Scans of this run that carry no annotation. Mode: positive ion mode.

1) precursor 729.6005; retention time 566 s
184.0733   100.0%
589.5569   2.6%
603.5317   2.0%
729.6013   20.5%

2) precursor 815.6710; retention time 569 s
184.0731   100.0%
185.0772   6.3%
186.0781   2.2%
207.9981   17.1%
321.2400   7.7%
559.4312   3.4%
605.5491   5.3%
606.5487   2.8%
627.5344   2.8%
629.5511   4.4%
631.5660   17.6%
632.5721   5.3%
812.5405   5.4%
812.6163   10.9%
813.5416   2.4%
813.6223   6.4%
815.6746   57.3%

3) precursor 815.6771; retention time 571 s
184.0732   100.0%
185.0771   6.8%
207.9981   16.8%
321.2405   8.1%
559.4329   2.7%
605.5485   4.3%
606.5572   2.0%
629.5510   5.4%
631.5678   17.1%
632.5722   7.4%
812.5410   4.1%
812.6181   11.7%
813.5627   2.3%
813.6251   6.3%
815.6740   60.2%

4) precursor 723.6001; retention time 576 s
95.0860   7.1%
184.0732   54.8%
239.2386   5.6%
267.2676   5.8%
282.2783   7.2%
425.3639   16.2%
437.3610   18.8%
438.3645   5.8%
579.5359   89.8%
580.5380   60.2%
581.5370   13.5%
591.5266   7.6%
592.5409   6.7%
603.5306   8.3%
720.5451   5.3%
723.6033   100.0%

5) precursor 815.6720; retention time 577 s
184.0735   100.0%
185.0773   5.2%
207.9977   17.9%
321.2424   7.0%
559.4327   3.4%
605.5535   4.4%
629.5476   3.5%
630.5536   2.6%
631.5676   17.5%
632.5698   6.4%
633.5734   2.5%
812.5483   3.9%
812.6178   7.8%
813.5557   2.2%
813.6222   7.3%
815.6752   71.8%

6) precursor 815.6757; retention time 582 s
120.9684   2.2%
184.0731   100.0%
185.0765   7.8%
207.9983   17.1%
321.2392   7.5%
495.4413   2.3%
559.4305   4.5%
587.4642   2.8%
605.5549   3.6%
606.5567   2.6%
629.5529   5.0%
630.5570   2.1%
631.5654   15.7%
632.5720   7.2%
812.5536   2.7%
812.6140   8.8%
813.6210   8.4%
815.6751   74.6%

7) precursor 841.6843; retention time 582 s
138.0579   2.8%
168.0653   4.0%
184.0737   20.4%
204.0840   2.7%
207.9950   2.1%
293.2071   2.2%
321.2399   8.9%
322.2433   2.0%
366.1424   3.5%
521.4537   2.5%
522.4597   3.1%
523.4554   1.9%
538.4546   1.7%
559.4320   5.9%
578.5309   1.7%
579.5291   2.0%
585.4440   2.7%
605.5508   5.8%
606.5435   2.2%
641.5148   2.1%
653.5432   2.7%
655.5607   3.8%
657.5735   2.3%
659.5959   23.0%
660.6063   7.4%
661.6079   2.5%
839.6716   10.7%
841.6908   100.0%

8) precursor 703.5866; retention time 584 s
155.1455   2.7%
184.0727   43.5%
185.0751   2.3%
339.2926   7.3%
340.2892   2.5%
384.3215   3.0%
411.3440   2.7%
425.3676   4.8%
426.3712   2.6%
433.3306   3.2%
447.3431   3.9%
461.3564   2.4%
503.4125   3.2%
509.4521   4.1%
563.5199   3.2%
565.5214   4.6%
591.5408   3.1%
603.5340   3.7%
701.5739   12.0%
703.5850   100.0%

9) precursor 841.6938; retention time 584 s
138.0536   3.4%
168.0665   2.0%
184.0740   14.1%
185.0786   3.0%
204.0887   1.9%
207.9995   2.1%
321.2423   8.2%
322.2414   2.4%
366.1393   2.7%
413.2664   5.1%
451.3872   2.0%
522.4559   1.7%
559.4253   3.6%
577.5211   2.0%
579.5327   3.4%
585.4500   2.8%
587.4705   2.0%
605.5526   7.2%
613.4860   1.9%
641.5051   2.6%
654.5612   2.3%
655.5637   3.4%
657.5839   1.8%
659.5964   15.2%
660.6000   9.1%
782.5582   1.7%
839.6805   12.6%
841.6914   100.0%

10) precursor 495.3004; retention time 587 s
494.4423   0.9%
494.5672   47.2%
495.1891   1.2%
495.3008   100.0%
495.5703   20.3%

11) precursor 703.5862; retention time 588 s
184.0741   44.1%
339.2933   7.6%
411.3413   2.4%
425.3690   4.9%
426.3679   2.0%
439.3784   4.8%
440.3863   2.2%
447.3445   3.1%
453.3939   2.5%
461.3569   4.2%
475.3778   4.3%
509.4576   4.8%
531.4384   2.7%
563.5076   2.0%
591.5338   3.0%
603.5411   2.4%
701.5689   14.1%
703.5854   100.0%

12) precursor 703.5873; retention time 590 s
109.1009   2.0%
184.0731   53.8%
279.2681   2.4%
339.2903   7.2%
340.2949   2.5%
397.3279   2.1%
425.3588   5.7%
426.3657   2.6%
433.3328   2.5%
439.3760   6.5%
447.3469   2.4%
453.3880   2.1%
454.4038   2.1%
475.3725   2.2%
503.4123   2.0%
509.4528   2.2%
531.4385   2.3%
565.5059   2.4%
603.5307   3.4%
701.5743   13.1%
703.5860   100.0%

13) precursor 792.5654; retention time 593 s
184.0734   25.9%
185.0769   8.3%
186.0784   3.7%
265.2523   5.4%
267.2683   3.6%
339.2893   4.8%
341.3051   5.0%
352.2867   6.1%
495.4388   2.9%
604.5363   2.7%
605.5516   100.0%
606.5549   46.6%
607.5601   8.6%
789.6194   3.0%

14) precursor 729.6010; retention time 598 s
86.0971   2.1%
184.0730   100.0%
185.0770   2.3%
339.2874   3.2%
425.3625   4.8%
426.3656   2.0%
437.3672   2.3%
447.3443   2.4%
591.5293   6.2%
603.5317   2.9%
729.6016   50.8%

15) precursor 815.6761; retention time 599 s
184.0735   81.0%
185.0756   5.4%
207.9993   14.1%
293.2066   1.7%
321.2409   11.2%
322.2463   2.1%
495.4460   2.8%
496.4440   1.9%
521.4573   3.6%
531.4033   2.5%
537.4545   3.0%
559.4341   5.6%
587.4623   3.2%
605.5504   2.6%
606.5462   2.1%
615.4955   1.6%
627.5309   1.8%
629.5497   4.4%
630.5510   2.4%
631.5650   20.8%
632.5707   9.0%
812.5359   2.8%
812.6210   6.0%
813.5469   2.2%
813.6570   6.3%
815.6744   100.0%

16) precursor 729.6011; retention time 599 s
125.0002   2.4%
184.0731   100.0%
425.3634   3.2%
437.3684   2.0%
447.3454   2.9%
591.5325   6.9%
592.5402   3.3%
603.5434   3.1%
729.6004   55.3%

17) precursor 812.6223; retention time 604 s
146.9823   5.8%
184.0733   100.0%
185.0751   5.7%
207.9972   16.0%
321.2393   10.9%
495.4400   12.7%
496.4483   4.6%
509.4210   2.4%
537.4549   5.9%
559.4329   4.0%
565.4839   3.8%
577.5205   2.1%
587.4614   2.3%
593.5104   2.6%
605.5504   4.5%
615.4934   2.5%
625.5235   2.0%
626.5164   3.0%
627.5336   3.3%
629.5526   5.3%
630.5524   2.3%
631.5662   16.4%
632.5715   5.3%
750.5119   3.5%
808.5836   2.3%
809.5876   6.5%
810.5980   3.1%
812.6184   8.8%

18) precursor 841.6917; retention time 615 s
95.0839   1.3%
184.0748   2.2%
207.9958   1.4%
265.2515   1.4%
273.1866   3.4%
293.2064   1.2%
299.2047   2.1%
321.2391   6.1%
322.2425   2.3%
521.4578   1.9%
523.4692   1.2%
538.4575   1.2%
549.4962   1.2%
559.4374   4.0%
560.4388   1.4%
577.5197   1.2%
587.4797   1.2%
605.5624   1.9%
613.4814   1.4%
615.4993   2.0%
641.5108   2.7%
655.5757   1.7%
657.5825   5.0%
658.5822   2.8%
659.5976   8.8%
660.6080   2.4%
839.6772   6.5%
841.6891   100.0%

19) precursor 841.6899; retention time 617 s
184.0737   4.7%
273.1876   2.6%
293.2043   1.9%
299.2564   1.4%
321.2393   9.5%
322.2451   2.1%
521.4525   1.5%
522.4621   2.4%
523.4643   1.8%
543.4429   1.7%
549.4893   2.3%
559.4322   4.4%
560.4393   2.4%
563.4784   1.5%
577.5156   1.3%
585.4453   1.9%
587.4659   1.9%
599.4982   2.1%
613.4760   1.5%
615.4939   2.1%
641.5106   2.5%
653.5479   1.5%
657.5818   4.6%
658.5929   1.9%
659.5934   7.8%
660.6066   3.0%
839.6731   8.4%
841.6894   100.0%

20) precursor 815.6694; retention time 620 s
184.0734   100.0%
185.0775   4.7%
207.9985   6.0%
273.1892   3.2%
321.2390   6.6%
521.4576   6.8%
537.4503   3.6%
559.4316   3.0%
629.5539   2.9%
631.5649   12.3%
632.5718   5.9%
812.5407   2.1%
812.6198   3.6%
813.6498   4.7%
815.6733   55.0%

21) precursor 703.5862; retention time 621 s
184.0721   10.4%
411.3476   2.5%
425.3649   3.2%
439.3781   2.9%
447.3451   4.1%
448.3513   1.6%
453.3924   2.1%
461.3573   1.8%
475.3776   2.4%
531.4316   1.7%
537.4803   2.6%
603.5369   2.8%
701.5625   5.8%
703.5851   100.0%

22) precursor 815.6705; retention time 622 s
184.0731   100.0%
185.0751   6.0%
207.9984   5.3%
273.1873   5.1%
321.2400   5.8%
521.4555   7.2%
537.4521   3.8%
559.4316   2.8%
587.4709   2.0%
631.5649   11.6%
632.5722   5.5%
812.6169   4.5%
813.6473   4.6%
815.6740   51.1%

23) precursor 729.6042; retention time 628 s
184.0733   78.9%
353.3056   3.3%
425.3626   4.6%
447.3386   3.5%
451.3869   4.3%
585.4916   3.3%
591.5336   5.4%
592.5306   3.9%
593.5486   4.4%
603.5306   4.2%
727.4542   3.3%
727.5891   4.0%
729.6028   100.0%

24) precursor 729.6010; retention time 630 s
184.0212   4.8%
184.0729   77.5%
185.0760   5.1%
337.2780   4.8%
425.3629   10.0%
447.3441   4.9%
465.3951   5.4%
589.5574   4.5%
591.5386   6.8%
603.5379   4.9%
727.4606   4.0%
729.5999   100.0%

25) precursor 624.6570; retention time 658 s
268.2997   13.0%
269.3035   2.4%
354.3729   3.3%
393.9696   2.0%
455.9890   2.1%
475.9928   2.4%
477.9884   3.8%
540.0055   10.3%
558.0167   3.8%
604.6380   3.9%
622.0285   100.0%
623.0320   17.7%

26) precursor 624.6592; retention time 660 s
268.2999   14.4%
269.3029   3.0%
286.3110   2.1%
354.3739   4.1%
393.9702   2.1%
475.9922   2.1%
477.9901   4.0%
540.0059   11.5%
558.0164   4.1%
604.6404   4.7%
605.6428   2.1%
622.0286   100.0%
623.0311   17.5%

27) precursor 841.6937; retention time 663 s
184.0727   3.8%
273.1899   5.1%
293.2133   4.2%
521.4670   3.8%
547.4716   6.5%
549.4891   4.8%
550.4863   4.8%
559.4329   4.4%
563.4647   4.0%
565.4832   6.2%
575.5021   3.0%
577.5114   4.0%
578.5189   3.5%
603.5271   3.4%
604.5385   3.3%
605.5632   3.1%
613.4907   3.5%
839.6683   4.9%
841.6917   100.0%

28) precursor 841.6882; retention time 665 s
184.0720   5.0%
265.2574   3.5%
273.1947   3.3%
277.2183   3.0%
293.2120   10.8%
521.4589   6.1%
522.4563   3.3%
545.4570   3.3%
547.4686   8.4%
549.4875   6.5%
559.4366   7.3%
560.4484   2.7%
563.4634   3.3%
565.4788   4.8%
577.5198   5.5%
578.5284   2.8%
585.4428   5.3%
589.4784   2.8%
591.4965   3.3%
603.5307   4.2%
839.6924   4.7%
841.6889   100.0%

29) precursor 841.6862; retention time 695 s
293.2071   3.0%
319.2249   9.7%
320.2282   2.8%
521.4550   2.7%
523.4669   1.8%
549.4896   5.4%
550.5064   2.8%
563.4844   1.8%
585.4442   4.6%
615.4913   2.0%
841.6902   100.0%

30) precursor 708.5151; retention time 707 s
439.2011   10.9%
495.2691   51.6%
496.2695   18.5%
497.2690   4.3%
551.3290   96.1%
552.3337   30.8%
553.3461   5.2%
607.2895   3.9%
607.3901   100.0%
608.3996   38.7%
609.3958   10.5%
663.3671   5.3%
663.4553   85.6%
664.4543   41.2%
665.4579   12.7%

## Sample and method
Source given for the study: food metagenome
Mass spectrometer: maXis
Preparation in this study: Standard ethanol extraction of liquid foods; C18 reversed-phase UHPLC on a Bruker maXis Impact, positive polarity data-dependent MS/MS.
Extract: ethanol
Method: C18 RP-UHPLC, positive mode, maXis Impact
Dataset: GFOP - Food - Plate8 normalLQ
